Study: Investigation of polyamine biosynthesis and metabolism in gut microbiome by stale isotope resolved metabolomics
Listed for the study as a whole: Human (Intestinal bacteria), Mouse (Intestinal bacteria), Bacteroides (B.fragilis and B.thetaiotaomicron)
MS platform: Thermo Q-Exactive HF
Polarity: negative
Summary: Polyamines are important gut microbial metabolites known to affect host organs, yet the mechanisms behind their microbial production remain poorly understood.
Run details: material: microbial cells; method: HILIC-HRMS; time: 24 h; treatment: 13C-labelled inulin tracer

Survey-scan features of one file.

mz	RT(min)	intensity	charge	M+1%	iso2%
128.0329	2.55	1.2e6	-	-	-
100.9832	2.55	1.1e6	-	-	-
93.0322	2.55	9.2e5	-	-	-
87.0064	2.55	5.6e5	-	-	-
74.9885	2.55	3.8e5	-	-	-
59.0118	2.58	8.5e5	-	-	-
91.0197	2.59	3.1e6	-	-	-
65.0124	2.59	1.9e6	-	-	-
87.0428	2.59	8.9e5	-	-	-
75.0065	2.59	6.6e6	-	-	-
176.0449	2.60	3.4e6	-	-	-
297.0443	2.60	2.7e6	-	-	-
115.0740	2.60	2.1e6	-	-	-
174.0382	2.60	2.0e6	1	15	-
165.0383	2.60	1.9e6	-	-	-
179.0549	2.60	1.9e6	-	-	-
177.0482	2.60	1.1e6	-	-	-
121.0270	2.60	8.6e5	-	-	-
143.1052	2.60	8.1e5	-	-	-
178.0517	2.60	3.7e5	-	-	-
75.0065	2.62	9.3e6	-	-	-
87.0428	2.63	8.9e5	-	-	-
73.0273	2.63	4.9e5	-	-	-
91.0197	2.66	6.3e6	1	2	3
61.9862	2.66	6.3e6	-	-	-
146.0433	2.66	6.0e6	1	6	2
101.0584	2.66	3.6e6	-	-	-
130.0848	2.66	2.6e6	-	-	-
68.9936	2.66	2.6e6	-	-	-
93.0322	2.66	1.1e6	1	8	-
94.9782	2.66	7.4e5	-	-	-
76.0098	2.66	7.1e5	-	-	-
150.0568	2.66	4.1e5	-	-	-
130.0849	2.67	1.9e6	-	-	-
61.9946	2.68	9.4e5	-	-	-
128.0328	2.69	8.1e5	-	-	-
121.0273	2.70	5.9e5	-	-	-
65.0124	2.71	2.1e6	-	-	-
101.0584	2.71	1.9e6	-	-	-
87.0428	2.73	8.7e5	1	6	-
93.0322	2.73	7.5e5	-	-	-
61.9862	2.76	5.8e6	-	-	-
68.9936	2.76	2.7e6	-	-	-
115.0740	2.76	2.1e6	1	6	-
100.9832	2.76	1.3e6	-	-	-
87.0428	2.76	1.1e6	-	-	-
157.1208	2.76	7.2e5	-	-	-
73.0273	2.76	6.9e5	-	-	-
212.0724	2.76	4.8e5	-	-	-
150.0568	2.76	4.3e5	-	-	-
148.0500	2.76	4.1e5	-	-	-
130.0848	2.77	2.4e6	1	7	-
128.0328	2.77	7.7e5	-	-	-
143.1052	2.80	5.8e5	-	-	-
68.9936	2.80	2.3e6	1	1	-
130.0849	2.80	1.9e6	-	-	-
94.9782	2.80	6.4e5	-	-	-
61.9862	2.81	4.8e6	-	-	-
166.9841	2.81	4.2e5	-	-	-
65.0124	2.85	2.2e6	-	-	-
165.0383	2.85	1.3e6	-	-	-
68.9936	2.85	2.0e6	-	-	-
59.0118	2.85	5.0e5	-	-	-
115.0740	2.86	1.4e6	-	-	-
62.9952	2.86	4.6e5	-	-	-
62.9952	2.88	5.1e5	-	-	-
167.9944	2.92	2.1e6	-	-	-
205.1572	2.92	1.7e6	-	-	-
165.0383	2.92	1.5e6	-	-	-
130.0849	2.92	1.4e6	-	-	-
128.0328	2.92	8.3e5	-	-	-
100.9832	2.92	8.2e5	-	-	-
121.0270	2.92	6.7e5	-	-	-
143.1052	2.92	5.8e5	-	-	-
62.9952	2.92	5.4e5	-	-	-
166.9839	2.92	4.8e5	-	-	-
68.9936	2.94	1.9e6	-	-	-
65.0124	2.94	1.7e6	-	-	-
61.9862	2.97	4.0e6	-	-	-
101.0584	2.97	2.5e6	-	-	-
167.9944	2.98	2.5e6	-	-	-
115.0740	2.98	1.5e6	-	-	-
130.0848	2.98	1.5e6	-	-	-
100.9832	2.98	1.2e6	-	-	-
176.0448	2.98	5.9e5	-	-	-
128.0328	2.99	8.6e5	-	-	-
130.0848	3.01	1.3e6	-	-	-
190.8944	3.01	4.8e5	-	-	-
336.3242	3.02	1.4e6	-	-	-
68.9936	3.03	4.0e6	-	-	-
91.0197	3.03	3.9e6	1	2	-
101.0584	3.03	2.9e6	-	-	-
115.0740	3.03	1.8e6	-	-	-
100.9832	3.03	1.5e6	-	-	-
87.0428	3.03	1.2e6	1	6	-
93.0322	3.03	9.4e5	-	-	-
62.9952	3.03	8.1e5	-	-	-
104.0230	3.03	6.4e5	-	-	-
59.0118	3.03	6.2e5	-	-	-
132.0100	3.03	5.2e5	-	-	-
